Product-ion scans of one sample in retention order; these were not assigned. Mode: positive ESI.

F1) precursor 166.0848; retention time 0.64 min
92.9622/4%; 103.0519/8%; 104.9299/6%; 118.9436/5%; 120.0792/100%; 121.0865/4%; 125.9796/6%; 137.9833/4%; 142.9610/4%; 142.9772/4%; 143.9946/15%; 145.8983/3%; 166.0832/26%

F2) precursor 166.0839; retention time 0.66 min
84.9573/9%; 120.0798/100%; 121.0822/16%; 124.0819/5%; 125.0209/5%; 132.0453/6%; 139.9792/3%; 149.0597/4%; 166.0852/35%

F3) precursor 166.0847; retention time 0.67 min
77.0303/3%; 84.9574/12%; 91.0182/4%; 103.0556/4%; 118.0619/3%; 120.0790/100%; 121.0802/20%; 125.9820/8%; 131.0443/6%; 136.9485/3%; 143.9647/3%; 149.0600/6%; 162.0033/3%; 166.0836/61%

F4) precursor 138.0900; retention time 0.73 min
92.0117/9%; 121.0646/5%; 126.0404/9%; 138.0891/100%

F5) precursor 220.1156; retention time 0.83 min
90.0519/55%; 116.0324/4%; 119.0453/4%; 135.0408/4%; 144.9919/6%; 154.9403/6%; 175.1145/4%; 178.9254/5%; 184.0616/5%; 184.0815/6%; 187.1145/7%; 189.0502/6%; 196.9716/4%; 202.1054/19%; 203.0889/4%; 203.1110/12%; 218.1091/5%; 220.1155/100%

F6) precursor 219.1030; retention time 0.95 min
90.0540/68%; 165.0329/28%; 167.0150/31%; 184.0900/33%; 190.9612/31%; 193.0140/42%; 195.0168/27%; 202.1079/73%; 217.1063/100%; 219.1036/46%

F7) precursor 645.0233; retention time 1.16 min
108.0330/45%; 210.9362/47%; 265.9356/43%; 267.0135/37%; 281.0062/35%; 310.7874/33%; 374.0301/42%; 466.9420/42%; 483.4824/48%; 496.6995/35%; 534.9625/40%; 561.9229/35%; 569.6810/45%; 581.0112/43%; 593.5684/33%; 613.9487/33%; 632.4507/43%; 645.0237/100%

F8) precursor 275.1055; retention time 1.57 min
142.0477/6%; 178.1326/9%; 194.9459/7%; 203.0839/4%; 205.9980/14%; 214.1419/6%; 248.8995/4%; 250.9291/6%; 257.1423/6%; 275.1087/100%

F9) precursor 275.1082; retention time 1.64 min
176.9271/5%; 182.1177/10%; 190.0514/8%; 204.0604/9%; 237.1008/6%; 238.9943/7%; 246.9901/6%; 253.0002/11%; 253.0379/6%; 267.1269/6%; 275.1097/100%

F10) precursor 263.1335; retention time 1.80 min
154.9824/3%; 176.0093/4%; 182.8914/4%; 196.2273/3%; 198.9256/2%; 205.0957/3%; 206.8502/4%; 213.0600/4%; 215.0271/3%; 218.9531/4%; 219.0914/4%; 225.1457/3%; 241.0274/4%; 241.9376/4%; 261.1287/100%; 263.1325/52%

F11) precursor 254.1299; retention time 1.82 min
87.0432/10%; 89.0570/37%; 103.0366/30%; 103.0740/6%; 119.0687/6%; 121.0836/9%; 131.0693/8%; 132.0765/11%; 133.0842/58%; 147.0637/25%; 151.0980/14%; 177.1180/7%; 195.1237/5%; 207.1199/27%; 213.9236/9%; 231.9213/5%; 235.1174/14%; 239.1454/100%

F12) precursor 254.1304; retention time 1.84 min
87.0419/25%; 89.0585/34%; 103.0375/78%; 119.0688/4%; 121.0841/26%; 131.0673/14%; 132.0679/4%; 133.0842/80%; 147.0642/7%; 163.0995/4%; 165.0697/9%; 177.0433/4%; 177.1084/16%; 184.0489/5%; 207.1217/44%; 234.9505/4%; 235.1157/15%; 239.1459/100%

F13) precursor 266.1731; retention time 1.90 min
77.9665/3%; 88.0457/4%; 92.0964/3%; 105.0301/2%; 107.0471/20%; 114.0898/4%; 131.9755/3%; 132.0985/41%; 133.1065/5%; 135.0773/57%; 135.1109/2%; 136.0873/3%; 144.9941/3%; 216.0500/2%; 221.0872/2%; 231.1326/3%; 266.1750/100%

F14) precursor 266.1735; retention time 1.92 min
107.0474/14%; 108.0497/1%; 114.0910/2%; 119.0330/2%; 130.0883/1%; 132.0997/30%; 135.0786/40%; 136.0834/4%; 143.0828/1%; 145.0897/1%; 165.0756/1%; 179.1853/1%; 208.9653/1%; 222.8655/1%; 242.8919/1%; 250.9151/1%; 266.1722/100%

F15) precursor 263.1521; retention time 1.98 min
107.0456/58%; 114.0887/8%; 132.0928/7%; 135.0579/6%; 135.0787/100%; 137.0974/5%; 142.9496/10%; 174.9864/10%; 183.9775/7%; 239.8788/5%; 241.0281/5%; 261.1390/5%

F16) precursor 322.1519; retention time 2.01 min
142.0140/3%; 165.0687/3%; 183.0864/3%; 209.0870/3%; 237.1413/4%; 257.0730/4%; 291.0585/3%; 291.8995/3%; 303.0996/3%; 303.1421/100%; 304.0994/4%; 304.1400/16%; 305.0334/4%; 305.0847/4%; 305.8751/3%; 313.0639/3%; 320.1148/4%; 322.1511/25%

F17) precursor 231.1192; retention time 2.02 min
107.0806/6%; 146.9624/8%; 173.0004/7%; 212.9756/5%; 231.1206/100%

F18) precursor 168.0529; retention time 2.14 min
79.0521/8%; 84.9561/37%; 102.9632/5%; 125.9853/13%; 126.0387/10%; 126.9871/21%; 131.0807/9%; 132.9842/8%; 139.0518/39%; 143.9993/15%; 144.9613/8%; 148.0533/10%; 148.9478/8%; 155.0461/13%; 162.0061/17%; 163.0262/13%; 168.0527/100%

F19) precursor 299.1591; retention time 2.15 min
89.0577/24%; 103.0368/3%; 133.0840/22%; 177.1107/12%; 283.1734/100%; 284.1761/8%

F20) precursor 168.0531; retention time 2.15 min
84.9564/16%; 113.0364/3%; 119.0466/4%; 125.9786/4%; 126.0402/6%; 128.9837/2%; 139.0508/10%; 139.1600/3%; 143.9967/6%; 144.9353/2%; 144.9543/3%; 145.0477/4%; 148.0559/16%; 149.0201/3%; 155.0466/5%; 155.9959/2%; 162.0068/3%; 168.0527/100%

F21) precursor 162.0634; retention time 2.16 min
82.0132/9%; 83.0172/17%; 89.0556/13%; 98.9756/14%; 118.9975/12%; 124.9895/8%; 126.0426/84%; 133.9758/9%; 134.8467/13%; 135.0488/36%; 139.0292/14%; 139.0511/91%; 143.0040/15%; 145.0151/35%; 146.0159/10%; 148.0558/100%; 157.1298/8%; 162.0603/11%

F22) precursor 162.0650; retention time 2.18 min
117.0361/21%; 118.9990/43%; 123.0198/23%; 126.0419/95%; 127.0075/23%; 133.0140/12%; 135.0463/55%; 137.9630/17%; 139.0498/22%; 139.1717/21%; 148.0550/100%; 155.0053/17%

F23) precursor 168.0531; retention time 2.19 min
84.9578/19%; 85.9605/5%; 100.9924/5%; 102.9705/7%; 125.9777/6%; 126.0424/12%; 133.0604/3%; 133.9873/4%; 138.9981/4%; 139.0500/24%; 144.9750/3%; 145.0169/6%; 148.0546/4%; 149.0242/5%; 155.0458/12%; 159.0506/4%; 163.0181/4%; 168.0536/100%

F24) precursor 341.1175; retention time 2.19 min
114.9516/6%; 129.0572/7%; 142.0219/7%; 202.9418/8%; 218.9368/6%; 222.1069/7%; 233.0486/10%; 243.0458/6%; 251.1074/6%; 266.0266/7%; 268.0911/7%; 277.0338/6%; 282.9795/7%; 292.2862/8%; 297.1528/6%; 317.8684/8%; 321.1078/9%; 341.1143/100%

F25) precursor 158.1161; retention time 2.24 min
90.9377/4%; 97.0644/7%; 106.9935/7%; 114.9696/6%; 116.9757/5%; 117.9573/4%; 124.9995/15%; 126.0435/4%; 126.9499/3%; 128.9505/6%; 129.9756/5%; 131.9722/3%; 143.0152/2%; 144.9796/5%; 151.9579/5%; 158.1149/100%

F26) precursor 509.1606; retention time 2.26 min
89.0573/8%; 138.0943/7%; 186.0434/8%; 195.0577/7%; 195.1078/7%; 224.9947/8%; 233.9736/9%; 237.0032/8%; 251.1195/8%; 283.1159/9%; 337.0375/7%; 372.9776/7%; 390.0450/9%; 407.1223/10%; 461.0917/8%; 482.0826/7%; 506.2610/7%; 509.1659/100%

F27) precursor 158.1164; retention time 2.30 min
97.0603/6%; 106.9889/15%; 115.9613/7%; 116.0598/7%; 125.0012/16%; 128.9454/8%; 135.9429/7%; 153.9525/6%; 158.1139/100%

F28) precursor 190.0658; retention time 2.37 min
89.0582/4%; 95.0869/7%; 101.0583/5%; 126.0383/9%; 139.0466/5%; 146.0360/5%; 148.0561/19%; 155.0417/4%; 161.0074/5%; 161.0627/27%; 168.0518/5%; 180.9844/5%; 190.0651/100%

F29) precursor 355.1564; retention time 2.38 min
89.0570/27%; 103.0367/64%; 103.0734/11%; 133.0838/34%; 147.0665/19%; 163.0959/16%; 175.0944/10%; 177.1088/10%; 178.1131/8%; 191.0886/24%; 207.1191/10%; 217.0937/8%; 233.1030/9%; 235.1215/18%; 271.8514/10%; 295.1757/9%; 323.1713/15%; 341.1783/100%

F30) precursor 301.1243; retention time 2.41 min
116.9852/6%; 125.0167/7%; 133.0809/5%; 143.8445/30%; 185.0787/8%; 210.1018/9%; 217.9600/4%; 228.0119/4%; 248.9178/6%; 249.9978/6%; 264.2424/4%; 264.9626/6%; 273.0730/5%; 276.9467/6%; 284.1690/6%; 296.1747/8%; 301.1235/100%

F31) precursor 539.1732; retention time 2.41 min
205.0927/8%; 214.9288/8%; 230.1109/10%; 251.0356/8%; 300.9639/8%; 415.1904/9%; 419.2140/11%; 420.2241/8%; 421.0944/10%; 427.0753/9%; 458.1300/8%; 472.4402/15%; 474.1937/9%; 502.9755/10%; 506.9680/9%; 510.1241/9%; 537.1580/10%; 539.1709/100%

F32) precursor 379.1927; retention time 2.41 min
140.0625/5%; 166.0701/8%; 173.9893/7%; 205.1154/7%; 224.9094/6%; 227.0235/6%; 231.1270/6%; 234.0770/10%; 246.9836/6%; 280.9719/8%; 287.9394/6%; 295.1136/9%; 319.1361/24%; 320.1224/9%; 341.0757/11%; 366.7099/7%; 377.1385/100%; 379.1927/65%

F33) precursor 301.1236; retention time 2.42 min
89.0556/5%; 91.0496/5%; 135.0092/5%; 173.0393/5%; 187.1451/4%; 189.8974/4%; 209.0481/7%; 255.0140/4%; 257.0132/4%; 268.0020/6%; 270.0321/3%; 271.1195/4%; 278.0468/4%; 280.1336/7%; 283.1548/8%; 301.1230/100%

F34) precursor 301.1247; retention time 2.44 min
96.0430/5%; 99.9829/4%; 133.0842/5%; 152.9604/6%; 197.1276/4%; 216.1545/5%; 218.0713/7%; 225.8065/7%; 244.9661/7%; 254.1308/6%; 256.9210/6%; 256.9814/5%; 262.0152/5%; 267.9587/5%; 275.1597/4%; 281.0226/6%; 282.7012/8%; 301.1245/100%

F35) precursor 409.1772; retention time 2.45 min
261.1373/3%; 339.2357/2%; 363.1548/3%; 407.1885/100%; 409.1830/31%

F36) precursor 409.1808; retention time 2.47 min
132.1013/2%; 187.0558/3%; 221.9924/2%; 235.1029/2%; 266.9612/2%; 284.0998/2%; 349.1786/4%; 350.1774/2%; 360.9864/4%; 367.3839/2%; 407.1867/100%; 409.1819/75%

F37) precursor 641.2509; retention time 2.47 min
89.0569/17%; 133.0846/18%; 156.0142/4%; 177.1119/14%; 178.1124/4%; 221.1314/3%; 271.0312/11%; 273.0255/4%; 327.2033/2%; 371.1725/3%; 371.2266/100%; 372.2289/23%; 373.2303/8%

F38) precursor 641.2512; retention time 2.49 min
89.0573/12%; 133.0828/15%; 134.0832/2%; 156.0104/19%; 177.1090/13%; 221.1404/5%; 222.9001/2%; 271.0294/12%; 272.0380/4%; 327.1981/3%; 371.2258/100%; 372.2340/18%; 373.2319/2%; 507.0825/2%

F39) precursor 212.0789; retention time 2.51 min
113.9614/6%; 117.9704/5%; 125.9877/5%; 127.0064/5%; 131.0676/5%; 138.0648/5%; 139.0489/8%; 150.9630/5%; 161.0629/47%; 162.0051/5%; 163.0217/10%; 174.0748/9%; 183.0824/13%; 185.0485/7%; 189.0373/12%; 190.0626/14%; 195.1212/7%; 212.0788/100%

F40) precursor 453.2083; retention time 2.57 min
194.9406/2%; 407.1868/4%; 408.9461/2%; 438.9872/2%; 451.0757/2%; 451.1057/2%; 451.2138/100%; 453.2096/87%

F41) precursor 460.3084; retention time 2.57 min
163.0304/6%; 174.0836/6%; 193.0538/6%; 217.0964/7%; 237.0603/5%; 240.1564/6%; 277.8647/7%; 287.2264/5%; 292.0274/9%; 329.2014/5%; 345.9699/5%; 346.9977/9%; 363.3549/6%; 403.1410/6%; 415.2569/39%; 416.2530/19%; 458.7070/6%; 460.3089/100%

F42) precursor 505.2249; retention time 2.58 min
111.0424/8%; 141.0485/7%; 181.0461/9%; 207.0690/12%; 216.1134/7%; 233.0253/7%; 252.9065/9%; 269.9922/7%; 316.9161/9%; 333.1282/10%; 338.9867/9%; 339.7674/9%; 367.0836/8%; 372.9787/8%; 386.0436/8%; 437.1762/14%; 437.2309/100%; 438.2366/13%

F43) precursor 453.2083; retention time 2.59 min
393.2105/7%; 407.1940/3%; 451.2138/100%; 453.2073/93%

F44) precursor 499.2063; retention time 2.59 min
163.0262/7%; 207.0547/9%; 216.0686/4%; 227.1035/5%; 233.0643/19%; 238.7753/5%; 251.0771/14%; 277.0940/6%; 321.1232/5%; 409.1797/10%; 438.2353/6%; 448.9821/4%; 453.1998/100%; 454.2018/15%; 455.2191/7%; 479.2435/9%; 497.2061/5%; 497.2548/45%

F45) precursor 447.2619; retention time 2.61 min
87.0432/12%; 89.0572/23%; 103.0368/44%; 131.0695/12%; 133.0841/34%; 147.0639/10%; 175.0956/8%; 177.1113/19%; 191.0894/8%; 221.1333/6%; 235.1166/10%; 383.2245/7%; 393.2090/13%; 411.2192/4%; 429.2322/100%; 430.2380/29%; 431.2387/6%; 447.2627/11%

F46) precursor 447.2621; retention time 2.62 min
87.0420/10%; 89.0581/21%; 103.0365/29%; 131.0674/5%; 133.0840/24%; 134.0873/3%; 147.0618/6%; 177.1096/16%; 191.0890/6%; 221.1355/4%; 235.1144/10%; 279.1420/5%; 383.2278/5%; 393.2094/9%; 429.2317/100%; 430.2375/23%; 431.2374/3%; 447.2598/11%

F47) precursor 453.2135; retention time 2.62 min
393.2084/11%; 394.2132/2%; 451.2141/100%; 453.2151/8%

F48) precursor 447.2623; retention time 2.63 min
87.0421/5%; 89.0574/19%; 103.0358/23%; 133.0836/24%; 147.0632/6%; 163.0937/3%; 175.0930/4%; 177.1103/16%; 191.0899/5%; 221.1367/5%; 235.1136/11%; 279.1415/5%; 383.2256/5%; 393.2081/5%; 411.2233/5%; 429.2319/100%; 430.2369/22%; 447.2611/10%

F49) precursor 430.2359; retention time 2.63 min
87.0426/4%; 89.0574/34%; 90.0606/3%; 103.0366/21%; 131.0672/3%; 133.0838/49%; 134.0873/3%; 147.0629/3%; 175.0952/5%; 177.1094/23%; 191.0881/4%; 221.1356/8%; 235.1198/5%; 309.1920/3%; 371.2251/5%; 415.2511/100%; 416.2558/15%; 430.2395/3%

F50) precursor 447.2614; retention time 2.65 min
87.0410/12%; 89.0570/33%; 103.0372/39%; 103.0701/9%; 133.0839/23%; 147.0620/14%; 175.0996/5%; 177.1106/17%; 191.0871/7%; 221.1364/9%; 235.1132/10%; 323.1614/4%; 383.2117/5%; 393.2076/22%; 411.2245/8%; 429.2315/100%; 430.2337/22%; 447.2634/12%

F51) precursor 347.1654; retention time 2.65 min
95.0811/3%; 183.1029/5%; 185.0632/5%; 189.0435/4%; 204.0636/4%; 205.0231/3%; 206.1998/4%; 220.8924/5%; 221.0892/5%; 278.0043/5%; 280.9470/4%; 294.9230/5%; 303.2022/4%; 313.0515/4%; 328.1201/4%; 329.0558/5%; 345.1455/17%; 347.1662/100%

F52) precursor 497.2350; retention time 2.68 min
171.0300/2%; 272.1156/2%; 292.8617/2%; 340.3578/3%; 348.6938/3%; 349.1863/2%; 359.9398/2%; 390.0531/2%; 392.2978/3%; 407.0164/2%; 419.2273/2%; 421.0043/3%; 431.2114/3%; 455.2381/2%; 457.9799/2%; 494.2151/3%; 495.2430/81%; 497.2350/100%

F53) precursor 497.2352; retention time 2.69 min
495.2399/97%; 497.2338/100%

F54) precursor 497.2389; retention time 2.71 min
437.2345/11%; 438.2384/3%; 495.2403/100%; 497.2376/16%

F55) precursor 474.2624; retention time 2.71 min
87.0416/3%; 89.0575/38%; 103.0368/5%; 133.0837/35%; 177.1105/18%; 221.1356/6%; 265.1596/3%; 309.1907/2%; 371.2252/2%; 415.2560/3%; 459.2787/100%; 460.2816/15%

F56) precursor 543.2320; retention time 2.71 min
155.0840/7%; 163.0233/7%; 233.0620/12%; 251.0759/21%; 277.0908/34%; 303.1215/13%; 304.1081/9%; 305.1298/15%; 323.9944/8%; 347.1323/11%; 410.0942/9%; 453.1956/12%; 497.2276/100%; 498.2218/27%; 505.9890/8%; 524.2726/13%; 540.1975/9%; 541.2846/47%

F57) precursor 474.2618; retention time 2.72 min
87.0417/4%; 89.0577/39%; 103.0367/10%; 131.0690/2%; 133.0841/43%; 147.0637/3%; 177.1104/18%; 191.0922/2%; 221.1371/8%; 265.1625/4%; 283.1720/2%; 309.1912/3%; 371.2254/3%; 415.2524/2%; 459.2786/100%; 460.2836/14%; 474.2664/3%

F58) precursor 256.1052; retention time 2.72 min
120.0239/7%; 129.0679/5%; 146.0425/12%; 160.0438/5%; 161.0656/10%; 168.0558/8%; 172.9477/5%; 174.0708/4%; 178.0050/5%; 183.0747/8%; 196.0839/12%; 205.0809/10%; 213.0751/5%; 225.0807/6%; 227.1070/15%; 233.0670/13%; 247.1004/5%; 256.1072/100%

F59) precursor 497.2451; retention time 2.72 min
437.2355/10%; 438.2399/2%; 495.2409/100%; 497.2418/8%

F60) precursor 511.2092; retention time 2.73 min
131.0808/4%; 163.0271/7%; 163.2042/5%; 177.0591/5%; 189.0430/4%; 231.0575/4%; 250.9484/4%; 362.8837/4%; 381.1162/5%; 389.9958/4%; 394.1233/3%; 452.2212/7%; 456.1940/3%; 479.1201/4%; 491.2557/4%; 509.0518/4%; 509.2195/100%; 511.2056/83%

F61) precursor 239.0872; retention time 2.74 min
93.0638/4%; 109.9672/5%; 175.0309/4%; 180.9668/6%; 183.0193/5%; 195.9692/4%; 207.0959/4%; 239.0876/100%

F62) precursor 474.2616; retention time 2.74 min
87.0406/8%; 89.0576/31%; 90.0606/3%; 103.0369/20%; 131.0665/4%; 133.0841/51%; 147.0652/3%; 177.1101/25%; 191.0889/3%; 221.1370/6%; 235.1193/4%; 265.1610/4%; 309.1885/6%; 353.2141/4%; 415.2476/6%; 459.2810/100%; 460.2825/13%; 474.2662/6%

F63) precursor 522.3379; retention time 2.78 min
87.0420/3%; 89.0576/38%; 133.0838/44%; 134.0878/4%; 177.1099/21%; 221.1369/6%; 265.1623/3%; 309.1878/3%; 459.2800/3%; 503.3057/100%; 504.3094/22%; 505.3101/6%; 520.3323/95%; 522.3389/5%

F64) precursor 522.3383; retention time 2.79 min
87.0421/3%; 89.0576/41%; 133.0840/46%; 134.0870/2%; 177.1101/20%; 221.1370/6%; 265.1638/3%; 415.2505/2%; 459.2788/3%; 503.3051/100%; 504.3095/20%; 505.3105/4%; 520.3319/86%; 522.3398/5%

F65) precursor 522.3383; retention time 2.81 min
87.0415/4%; 89.0575/39%; 90.0598/2%; 131.0695/3%; 133.0838/43%; 134.0865/3%; 177.1104/19%; 221.1362/6%; 265.1626/5%; 309.1896/3%; 415.2522/3%; 459.2797/3%; 503.3052/100%; 504.3087/21%; 505.3091/4%; 520.3320/93%; 522.3405/5%

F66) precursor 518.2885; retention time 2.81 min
87.0423/5%; 89.0575/41%; 103.0370/12%; 131.0689/2%; 133.0834/45%; 134.0869/2%; 147.0611/2%; 177.1110/19%; 191.0912/3%; 221.1356/7%; 235.1136/2%; 265.1644/4%; 309.1856/3%; 371.2253/3%; 459.2771/3%; 503.3050/100%; 504.3096/16%; 518.2906/2%

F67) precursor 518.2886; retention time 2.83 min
87.0415/3%; 89.0575/45%; 103.0370/17%; 131.0669/3%; 133.0834/53%; 175.0939/3%; 177.1108/22%; 191.0915/3%; 221.1362/8%; 235.1143/4%; 265.1615/5%; 283.1718/4%; 309.1947/2%; 353.2184/3%; 415.2438/2%; 459.2773/3%; 503.3039/100%; 504.3074/13%

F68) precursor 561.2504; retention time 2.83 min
87.0412/2%; 156.0605/2%; 159.0733/3%; 227.1579/3%; 243.1206/3%; 317.8220/3%; 339.0523/2%; 368.0490/3%; 373.0097/3%; 394.8514/3%; 406.2326/2%; 451.9890/2%; 456.1334/3%; 484.9975/3%; 501.0785/3%; 503.3102/3%; 521.2542/3%; 561.2480/100%

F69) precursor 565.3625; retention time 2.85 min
87.0414/3%; 89.0574/42%; 90.0609/2%; 131.0679/2%; 133.0841/35%; 134.0869/3%; 175.0961/2%; 177.1096/22%; 221.1364/8%; 265.1613/2%; 353.2207/3%; 503.3042/3%; 547.3318/100%; 548.3348/21%; 549.3413/4%; 565.3615/37%

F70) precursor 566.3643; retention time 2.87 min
89.0575/23%; 133.0837/24%; 177.1098/12%; 221.1360/3%; 265.1631/3%; 547.3322/64%; 548.3340/16%; 549.3389/4%; 564.3583/100%; 566.3647/6%

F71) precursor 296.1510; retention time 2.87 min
93.0665/6%; 120.0443/6%; 129.0508/6%; 142.0570/6%; 177.1112/6%; 232.9798/6%; 236.0632/6%; 241.0602/6%; 251.0763/10%; 251.1073/8%; 253.0794/6%; 258.1751/6%; 263.1231/6%; 272.1290/17%; 277.1035/6%; 286.1482/6%; 294.1425/46%; 296.1484/100%

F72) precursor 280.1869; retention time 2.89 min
87.0478/7%; 89.0538/6%; 121.0650/53%; 122.0628/12%; 133.0868/9%; 147.0857/8%; 149.0933/100%; 150.0949/14%; 155.0869/7%; 164.0415/6%; 212.9059/5%; 217.0906/5%; 219.0959/10%; 227.0605/6%; 258.0464/5%; 266.1002/7%; 278.1833/9%; 280.1882/93%

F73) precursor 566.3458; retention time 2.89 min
87.0425/2%; 89.0575/25%; 133.0837/27%; 177.1101/14%; 221.1366/4%; 309.1886/2%; 547.3325/69%; 548.3360/16%; 549.3391/4%; 564.3588/100%

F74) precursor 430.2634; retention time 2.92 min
87.0419/100%; 89.0445/8%; 89.0578/9%; 112.0363/11%; 133.0842/20%; 137.0921/9%; 159.0975/14%; 172.9359/8%; 191.0791/12%; 245.0754/9%; 279.1080/9%; 288.9233/8%; 359.0086/13%; 384.7245/12%; 413.2412/65%; 414.2410/19%; 428.2433/19%; 430.2689/24%

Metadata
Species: Homo sapiens
Acquired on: maXis
Study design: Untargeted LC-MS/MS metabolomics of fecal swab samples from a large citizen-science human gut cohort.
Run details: material: feces; extract: 90% ethanol, resuspended in 50% methanol; clinical group: healthy
Dataset: AmericanGut3K dataset
